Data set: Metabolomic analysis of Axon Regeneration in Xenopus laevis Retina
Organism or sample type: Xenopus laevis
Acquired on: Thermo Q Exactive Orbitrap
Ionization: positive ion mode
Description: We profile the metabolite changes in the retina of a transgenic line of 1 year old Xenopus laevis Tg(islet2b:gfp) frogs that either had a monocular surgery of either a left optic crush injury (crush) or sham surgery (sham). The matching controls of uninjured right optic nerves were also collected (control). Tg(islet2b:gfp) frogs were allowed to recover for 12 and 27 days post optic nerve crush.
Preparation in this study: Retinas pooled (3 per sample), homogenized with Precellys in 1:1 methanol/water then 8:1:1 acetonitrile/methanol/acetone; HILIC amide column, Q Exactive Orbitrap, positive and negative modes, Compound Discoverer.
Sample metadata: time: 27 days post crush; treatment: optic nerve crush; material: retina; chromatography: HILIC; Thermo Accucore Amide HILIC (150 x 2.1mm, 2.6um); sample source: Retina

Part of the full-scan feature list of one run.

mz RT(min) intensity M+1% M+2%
276.268 1.79 3.7e5 - -
245.135 1.79 3.7e5 - -
159.112 1.79 3.7e5 - -
97.076 1.79 3.7e5 - -
303.141 1.79 3.7e5 - -
150.127 1.79 3.6e5 - -
361.145 1.79 3.6e5 - -
156.042 1.79 3.6e5 - -
604.440 1.79 3.6e5 - -
209.201 1.79 3.6e5 - -
546.399 1.79 3.5e5 - -
162.127 1.79 3.5e5 - -
169.169 1.79 3.5e5 - -
108.081 1.79 3.5e5 - -
371.239 1.79 3.5e5 - -
373.219 1.79 3.5e5 - -
116.143 1.79 3.4e5 - -
340.393 1.79 3.4e5 - -
342.211 1.79 3.4e5 - -
91.054 1.79 3.4e5 - -
608.384 1.79 3.4e5 - -
796.539 1.79 3.3e5 - -
174.148 1.79 3.3e5 - -
230.247 1.79 3.3e5 - -
179.035 1.79 3.3e5 - -
370.367 1.79 3.2e5 - -
669.416 1.79 3.2e5 - -
705.133 1.79 3.2e5 - -
242.247 1.79 3.2e5 - -
356.315 1.79 3.1e5 - -
536.364 1.79 3.1e5 - -
339.119 1.79 3.1e5 - -
214.216 1.79 3.1e5 - -
286.310 1.79 3.1e5 - -
189.052 1.79 3.1e5 - -
316.320 1.79 3.0e5 - -
212.200 1.79 3.0e5 - -
525.287 1.79 3.0e5 - -
122.096 1.79 3.0e5 - -
634.451 1.79 3.0e5 - -
